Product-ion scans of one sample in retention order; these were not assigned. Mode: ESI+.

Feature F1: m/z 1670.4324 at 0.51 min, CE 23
651.3096 / 0.84
520.5162 / 0.87
440.1125 / 1.00
439.9403 / 0.77
304.6525 / 0.84
293.1410 / 0.79
188.0358 / 0.84

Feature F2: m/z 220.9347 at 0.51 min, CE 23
132.9191 / 0.27
130.3848 / 0.25
102.2759 / 0.25
101.7378 / 0.23
90.9766 / 1.00
80.1907 / 0.28
56.2419 / 0.23
51.6083 / 0.19
50.8379 / 0.23

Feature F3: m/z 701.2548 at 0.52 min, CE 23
662.6561 / 1.00
380.2996 / 0.99
339.8610 / 0.91
273.5583 / 0.96
241.6923 / 0.85
87.5884 / 0.86
85.4401 / 0.95

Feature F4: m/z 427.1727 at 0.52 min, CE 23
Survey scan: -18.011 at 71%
427.1721 / 1.00
355.3305 / 0.21
259.2351 / 0.22
185.7968 / 0.21
149.8938 / 0.23
117.9905 / 0.20

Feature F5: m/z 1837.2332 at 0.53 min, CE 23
1677.5073 / 0.58
1545.2999 / 0.68
925.9310 / 0.65
516.6823 / 0.52
444.6202 / 0.68
413.2302 / 0.60
225.3438 / 0.50
206.8557 / 0.51
202.0888 / 1.00
199.5575 / 0.51
179.1821 / 0.61

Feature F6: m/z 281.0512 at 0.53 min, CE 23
180.1605 / 1.00
68.9772 / 0.80
56.0451 / 0.98

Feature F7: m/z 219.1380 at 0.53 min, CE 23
219.1382 / 1.00
212.1463 / 0.29
156.0636 / 0.28
155.8000 / 0.36
51.0386 / 0.26

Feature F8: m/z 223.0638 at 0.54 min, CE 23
223.0636 / 1.00
100.8879 / 0.10
70.0795 / 0.09
55.9297 / 0.10

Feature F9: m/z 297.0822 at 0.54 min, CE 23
288.8157 / 0.99
257.2362 / 0.90
50.0671 / 1.00

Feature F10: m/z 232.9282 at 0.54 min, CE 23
173.9229 / 1.00
173.8803 / 0.97
66.9575 / 0.84

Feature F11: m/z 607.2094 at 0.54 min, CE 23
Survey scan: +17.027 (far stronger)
446.1771 / 0.49
417.2988 / 0.47
347.9362 / 0.55
202.0887 / 1.00
99.9106 / 0.50
94.0161 / 0.55

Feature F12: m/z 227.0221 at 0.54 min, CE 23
146.1842 / 0.98
136.7371 / 0.83
131.7406 / 0.85
121.7814 / 0.86
107.2277 / 0.97
103.5858 / 0.99
101.3115 / 0.90
101.1401 / 0.95
94.2558 / 0.99
76.8218 / 1.00
75.6691 / 0.85
74.0712 / 0.85
73.6963 / 0.93
73.5791 / 0.86

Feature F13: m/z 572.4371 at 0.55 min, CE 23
499.1943 / 1.00
405.3054 / 0.85
404.1586 / 0.84
311.8813 / 0.66
209.8737 / 0.74
188.8308 / 0.79
149.8891 / 0.72

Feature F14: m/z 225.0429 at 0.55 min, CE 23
225.0426 / 1.00
160.8038 / 0.32
89.1005 / 0.35

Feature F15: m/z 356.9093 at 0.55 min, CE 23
287.0074 / 1.00
269.7150 / 0.65
223.2385 / 0.65
143.0597 / 0.67
83.0784 / 0.64
63.8930 / 0.67
51.9993 / 0.64

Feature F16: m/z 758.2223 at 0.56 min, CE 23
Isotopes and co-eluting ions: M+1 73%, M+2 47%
758.2212 / 0.06
560.7363 / 0.05
503.1070 / 0.51
429.0885 / 0.55
415.0356 / 0.39
359.0284 / 0.42
355.0700 / 0.37
341.0187 / 0.13
299.0618 / 1.00
295.1036 / 0.07
285.0796 / 0.06
281.0509 / 0.33
239.0953 / 0.19
225.0433 / 0.10
221.0846 / 0.15
167.0557 / 0.13
149.0451 / 0.08
88.9781 / 0.06

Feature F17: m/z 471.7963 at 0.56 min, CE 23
436.8808 / 0.80
186.5466 / 0.85
148.4549 / 0.93
134.2805 / 0.92
73.0919 / 0.94
54.4657 / 0.74
53.6202 / 0.83
52.5412 / 1.00
51.2172 / 0.75

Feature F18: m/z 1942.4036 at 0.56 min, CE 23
1380.5881 / 0.86
548.7213 / 0.88
157.9675 / 0.84
154.0831 / 1.00

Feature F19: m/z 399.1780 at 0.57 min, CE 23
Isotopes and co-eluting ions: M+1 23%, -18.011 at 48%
399.1776 / 1.00
394.8193 / 0.02
381.1729 / 0.02
173.1563 / 0.02
55.0238 / 0.02

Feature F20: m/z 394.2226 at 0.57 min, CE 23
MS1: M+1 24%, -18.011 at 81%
302.3388 / 0.90
221.1766 / 0.78
202.7786 / 0.86
200.1969 / 0.76
88.9781 / 1.00
67.0311 / 0.96

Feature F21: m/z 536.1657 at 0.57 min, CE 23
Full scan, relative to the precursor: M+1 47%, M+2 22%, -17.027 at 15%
503.1062 / 0.31
415.0383 / 0.47
340.2616 / 0.26
299.0621 / 1.00
281.0522 / 0.52
143.0746 / 0.25

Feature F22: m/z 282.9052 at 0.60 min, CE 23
222.9922 / 0.86
132.0097 / 0.70
103.0773 / 1.00
79.9247 / 0.80
53.9349 / 0.75

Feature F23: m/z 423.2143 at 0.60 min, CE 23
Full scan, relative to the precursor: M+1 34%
423.2146 / 1.00
342.1313 / 0.09
335.2527 / 0.09
222.9154 / 0.10
212.2036 / 0.08
167.8451 / 0.09
136.9469 / 0.10
73.0937 / 0.09

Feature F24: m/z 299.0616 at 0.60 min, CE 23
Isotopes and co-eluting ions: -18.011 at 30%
280.1914 / 1.00
182.8699 / 0.85
81.8782 / 0.81

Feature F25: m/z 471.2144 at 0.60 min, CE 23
471.2126 / 1.00
268.3328 / 0.23
223.9557 / 0.20
174.0022 / 0.26
125.0278 / 0.20
103.0969 / 0.24

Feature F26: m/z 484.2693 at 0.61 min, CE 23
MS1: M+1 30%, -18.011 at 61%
484.2744 / 1.00
427.8359 / 0.31
412.5000 / 0.34
398.8841 / 0.29
102.9917 / 0.34
93.8793 / 0.36
89.8976 / 0.31
61.9105 / 0.29
55.9606 / 0.31

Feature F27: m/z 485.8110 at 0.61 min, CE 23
315.2658 / 0.66
272.6963 / 0.64
245.7932 / 0.59
218.8875 / 0.69
202.0656 / 1.00

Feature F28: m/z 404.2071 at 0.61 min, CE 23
392.3458 / 0.80
176.3871 / 0.76
171.7958 / 0.75
163.6573 / 0.90
131.2449 / 0.76
115.2044 / 0.87
104.6498 / 0.77
104.4604 / 0.89
99.7046 / 0.92
88.9781 / 1.00
85.6683 / 0.81
79.3421 / 0.81
62.2828 / 0.81
60.4838 / 0.74
55.7858 / 0.71

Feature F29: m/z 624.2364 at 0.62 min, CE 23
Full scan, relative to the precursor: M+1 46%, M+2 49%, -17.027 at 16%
545.9370 / 0.62
529.5901 / 0.55
513.5605 / 0.63
427.2783 / 0.63
346.6661 / 0.49
321.8214 / 0.53
307.1764 / 0.59
292.1630 / 0.56
243.9847 / 0.53
221.0838 / 0.67
202.0889 / 1.00

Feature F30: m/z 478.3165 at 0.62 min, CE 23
422.7287 / 1.00
383.8761 / 0.72
308.3645 / 0.84
230.7793 / 0.76
157.2018 / 0.70
127.0399 / 0.71
124.1135 / 0.68
117.1530 / 0.69
55.0706 / 0.64

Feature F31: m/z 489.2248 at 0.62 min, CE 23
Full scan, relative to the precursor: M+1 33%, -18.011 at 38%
489.2245 / 1.00
350.3829 / 0.08
231.7655 / 0.08
188.9528 / 0.07
163.0180 / 0.07

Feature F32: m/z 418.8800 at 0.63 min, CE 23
311.0361 / 0.82
293.4702 / 0.80
145.7547 / 0.82
139.2867 / 0.91
117.6668 / 0.94
95.8657 / 0.96
87.5090 / 1.00
82.2801 / 0.81
76.2363 / 0.86
66.3399 / 0.88
51.5868 / 0.86

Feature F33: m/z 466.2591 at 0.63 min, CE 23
354.4815 / 0.80
174.3064 / 0.74
170.5936 / 0.71
105.7954 / 0.68
88.9782 / 1.00
58.4088 / 0.57
58.2501 / 0.63
50.2146 / 0.70

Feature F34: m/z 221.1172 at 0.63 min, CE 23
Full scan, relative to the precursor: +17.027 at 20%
221.1172 / 1.00
176.9043 / 0.05
140.8756 / 0.05
119.9702 / 0.05
90.9767 / 0.18
88.9781 / 0.07
73.9742 / 0.05
50.9052 / 0.06

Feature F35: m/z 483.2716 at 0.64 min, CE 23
483.2720 / 1.00
457.0494 / 0.13
367.0273 / 0.11
104.1129 / 0.11
64.0863 / 0.12
57.9558 / 0.12

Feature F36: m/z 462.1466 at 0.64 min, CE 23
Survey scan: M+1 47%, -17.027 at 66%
453.7743 / 0.83
393.7795 / 1.00
326.1190 / 0.89
312.2612 / 0.85
229.8521 / 0.99
185.9452 / 0.93

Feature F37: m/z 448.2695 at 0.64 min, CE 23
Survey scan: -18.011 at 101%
267.8365 / 0.98
139.9336 / 0.95
63.0603 / 0.95
56.0371 / 1.00

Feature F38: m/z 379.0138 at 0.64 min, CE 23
203.0850 / 1.00
188.8267 / 0.20
183.0837 / 0.18
86.9785 / 0.20

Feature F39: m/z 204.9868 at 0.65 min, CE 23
204.9871 / 1.00
128.9681 / 0.09
88.9782 / 0.12
67.0796 / 0.09

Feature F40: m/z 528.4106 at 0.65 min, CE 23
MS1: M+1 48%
309.3578 / 1.00
282.7533 / 0.95
270.0428 / 0.90
242.1829 / 0.94
172.1588 / 0.97

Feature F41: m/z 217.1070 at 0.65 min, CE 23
217.1085 / 1.00
187.9140 / 0.19
155.0703 / 0.37
82.9740 / 0.19
70.9322 / 0.21

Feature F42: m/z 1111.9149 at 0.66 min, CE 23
1013.2451 / 0.86
914.8559 / 1.00
883.9148 / 0.96
615.5642 / 0.90
592.7018 / 0.93
563.6584 / 0.82
435.4825 / 0.83
432.5215 / 0.89
330.3910 / 0.92
282.9363 / 0.87
168.1935 / 0.89
133.9559 / 0.87

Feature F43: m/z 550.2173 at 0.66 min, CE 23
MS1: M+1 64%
436.9801 / 0.88
384.7122 / 0.90
370.5681 / 0.98
243.3659 / 1.00
215.5327 / 0.91
206.1237 / 0.98
151.7875 / 0.92
94.7513 / 1.00
68.8650 / 0.87
66.3738 / 0.89
65.2350 / 0.88

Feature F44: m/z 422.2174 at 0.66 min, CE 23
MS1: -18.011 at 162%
401.4053 / 0.93
348.8236 / 0.89
317.8279 / 0.83
310.1766 / 1.00
306.0778 / 0.77
171.9832 / 0.85
95.9232 / 0.83
54.9219 / 0.90

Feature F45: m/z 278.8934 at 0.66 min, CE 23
215.7722 / 0.93
179.0684 / 0.82
123.1089 / 0.86
98.9547 / 1.00

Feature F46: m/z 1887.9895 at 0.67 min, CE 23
1843.5079 / 1.00
1407.4928 / 0.94
1310.5911 / 0.87
1082.5988 / 0.99
644.4294 / 0.79
426.5071 / 0.84
424.5881 / 0.89
352.8052 / 0.83
344.8977 / 0.93
322.8792 / 0.93
259.8527 / 0.87
230.3699 / 0.80
210.8093 / 0.93
185.9342 / 0.80
172.0931 / 0.94

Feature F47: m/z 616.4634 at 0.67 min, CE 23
575.3161 / 0.94
159.9727 / 1.00
159.8605 / 0.94
130.0959 / 0.84

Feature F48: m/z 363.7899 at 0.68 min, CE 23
356.2003 / 0.93
241.2091 / 0.92
214.2585 / 1.00
174.9739 / 0.90
125.9231 / 0.92
58.8951 / 0.98
52.9274 / 0.95

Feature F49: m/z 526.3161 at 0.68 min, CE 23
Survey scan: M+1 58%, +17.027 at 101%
344.0329 / 0.87
153.5144 / 0.84
96.7193 / 1.00
89.6863 / 0.88
73.2059 / 0.82

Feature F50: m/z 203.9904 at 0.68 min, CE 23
203.9905 / 1.00
176.9721 / 0.16
134.0327 / 0.22
99.0443 / 0.17
88.9782 / 0.15
67.9627 / 0.15

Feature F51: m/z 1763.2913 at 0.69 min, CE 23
1489.1196 / 1.00
1474.3544 / 0.85
518.0684 / 0.78
373.1516 / 0.76
371.2547 / 0.89
322.2551 / 0.74
303.4021 / 0.75
192.2335 / 0.77
174.5445 / 0.89

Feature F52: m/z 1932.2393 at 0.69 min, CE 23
1297.5216 / 1.00
905.0338 / 0.92
504.5401 / 0.94
301.9785 / 0.87

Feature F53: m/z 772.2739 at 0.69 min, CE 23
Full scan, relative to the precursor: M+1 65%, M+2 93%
412.4881 / 0.78
239.0954 / 1.00
96.0049 / 0.69
90.9284 / 0.74
85.9135 / 0.67

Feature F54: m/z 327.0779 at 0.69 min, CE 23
327.0771 / 1.00
318.3964 / 0.23
302.8659 / 0.28
198.1583 / 0.22
186.0518 / 0.21
56.0245 / 0.21

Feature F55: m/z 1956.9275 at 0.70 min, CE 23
1886.8142 / 0.80
1810.8585 / 0.74
1512.0363 / 0.83
1012.7960 / 0.77
922.7159 / 0.79
890.3062 / 0.72
752.2897 / 0.74
733.4219 / 0.75
624.8098 / 0.84
492.5972 / 0.70
452.2083 / 0.76
334.2889 / 1.00
235.5201 / 0.70
218.4496 / 0.71
214.8019 / 0.86
162.5503 / 0.63

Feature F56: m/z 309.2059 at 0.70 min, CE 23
246.8510 / 0.99
156.0005 / 1.00
109.1141 / 0.96
85.9273 / 0.81
65.0162 / 0.90
56.0499 / 0.82

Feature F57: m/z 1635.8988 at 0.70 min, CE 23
1576.0651 / 0.92
1509.7467 / 1.00
1461.9364 / 1.00
1087.0416 / 0.95
869.3641 / 0.97
462.4527 / 0.80
315.2068 / 0.79
301.6274 / 0.88
278.9676 / 0.85
262.0864 / 0.80

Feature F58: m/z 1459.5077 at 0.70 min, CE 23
636.1222 / 1.00
442.2154 / 0.82
272.8695 / 0.94
230.9033 / 0.91
208.0370 / 0.99

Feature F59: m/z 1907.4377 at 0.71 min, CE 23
1790.2838 / 1.00
1571.1725 / 0.92
1486.4575 / 0.83
1206.8137 / 0.94
634.0874 / 0.83
588.2808 / 0.79
436.3216 / 0.75
363.7661 / 0.79
300.5641 / 0.83
243.0259 / 0.80
228.9420 / 0.78
224.8412 / 0.74
199.3393 / 0.84
184.9661 / 0.86
158.9579 / 0.94
158.3963 / 0.99

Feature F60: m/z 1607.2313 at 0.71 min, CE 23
422.5271 / 0.86
246.1632 / 0.89
225.0438 / 1.00
224.4546 / 0.75
205.9283 / 0.83
191.3420 / 0.78

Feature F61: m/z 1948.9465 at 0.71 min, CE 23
1040.3887 / 0.91
890.8212 / 0.97
735.6449 / 0.86
606.5904 / 0.86
510.0638 / 0.88
453.0432 / 1.00
243.4321 / 0.72
195.2169 / 0.71
185.4106 / 0.77
159.4343 / 0.75
157.5061 / 0.70

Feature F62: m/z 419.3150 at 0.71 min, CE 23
405.0005 / 1.00
167.0836 / 0.83
113.0133 / 0.89
103.1224 / 0.73
52.0030 / 0.76

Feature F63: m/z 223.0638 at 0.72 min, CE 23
223.0637 / 1.00
165.7990 / 0.14
158.9505 / 0.13
147.0911 / 0.13
107.0922 / 0.14
75.9493 / 0.13

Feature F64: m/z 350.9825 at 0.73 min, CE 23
282.9050 / 0.88
213.1142 / 0.49
147.1232 / 0.53
113.1045 / 0.54
90.9768 / 1.00
50.0490 / 0.47

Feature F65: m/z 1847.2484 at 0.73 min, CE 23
1822.5312 / 0.94
1453.8724 / 0.84
1237.1489 / 0.77
1161.9630 / 1.00
1015.2808 / 0.77
973.1932 / 0.84
927.2783 / 0.85
803.0114 / 0.78
695.4799 / 0.74
558.2880 / 0.80
439.3969 / 0.80
259.4972 / 0.83
152.5879 / 0.67

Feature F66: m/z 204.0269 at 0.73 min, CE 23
204.0267 / 1.00
192.2325 / 0.11
143.0291 / 0.11
50.9927 / 0.12

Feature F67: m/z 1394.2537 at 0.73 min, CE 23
1022.2098 / 0.86
837.3809 / 1.00
402.8160 / 0.98
144.9776 / 0.97

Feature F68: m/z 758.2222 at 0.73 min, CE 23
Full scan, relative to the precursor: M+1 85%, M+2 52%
758.2225 / 0.06
667.7889 / 0.06
503.1068 / 0.72
429.0882 / 0.66
415.0362 / 0.41
359.0286 / 0.39
355.0703 / 0.49
341.0194 / 0.07
299.0617 / 1.00
281.0510 / 0.41
239.0956 / 0.30
225.0433 / 0.12
221.0849 / 0.11
202.0887 / 0.09
187.0691 / 0.06
185.2207 / 0.06
167.0557 / 0.12
149.0451 / 0.12

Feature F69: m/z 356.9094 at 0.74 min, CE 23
312.0358 / 0.76
287.0066 / 1.00
154.8813 / 0.72
147.9784 / 0.78
123.9471 / 0.79

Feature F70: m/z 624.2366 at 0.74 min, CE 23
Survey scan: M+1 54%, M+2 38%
534.0899 / 0.87
395.7928 / 0.89
285.1956 / 0.94
195.0277 / 0.91
184.9017 / 0.98
140.8969 / 0.80
69.9298 / 1.00

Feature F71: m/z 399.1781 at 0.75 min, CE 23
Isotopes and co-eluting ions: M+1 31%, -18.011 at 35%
399.1776 / 1.00
305.9775 / 0.03
177.9347 / 0.02
119.9867 / 0.02
65.9772 / 0.02

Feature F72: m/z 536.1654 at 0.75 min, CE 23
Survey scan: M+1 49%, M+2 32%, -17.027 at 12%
524.2308 / 0.28
503.1069 / 0.45
461.1819 / 0.30
415.0374 / 0.46
374.2115 / 0.36
299.0622 / 1.00
281.0509 / 0.39
111.0266 / 0.31
97.8628 / 0.31

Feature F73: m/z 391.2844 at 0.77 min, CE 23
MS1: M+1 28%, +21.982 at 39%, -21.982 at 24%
333.4280 / 0.85
273.6529 / 0.94
214.5768 / 0.77
175.9968 / 0.97
164.2068 / 1.00
132.7294 / 0.89
129.3694 / 0.75
128.7998 / 0.80
114.2948 / 0.73
102.8935 / 0.88
91.7078 / 0.99
74.1666 / 0.74
67.7135 / 0.79
56.2338 / 0.69

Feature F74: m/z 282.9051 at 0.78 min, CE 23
219.0592 / 1.00
174.0000 / 0.97
144.8101 / 0.98
68.8924 / 0.90

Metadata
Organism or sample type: Homo sapiens
Instrument: Thermo Orbitrap Exploris 240
Preparation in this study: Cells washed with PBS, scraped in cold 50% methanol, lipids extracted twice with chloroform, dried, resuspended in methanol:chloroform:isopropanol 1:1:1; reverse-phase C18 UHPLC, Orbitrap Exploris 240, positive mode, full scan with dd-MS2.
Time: 48 hours post infection
Strain: HFF-hTERT fibroblasts
Treatment: mock infection
Material: cultured fibroblast cells
Sample: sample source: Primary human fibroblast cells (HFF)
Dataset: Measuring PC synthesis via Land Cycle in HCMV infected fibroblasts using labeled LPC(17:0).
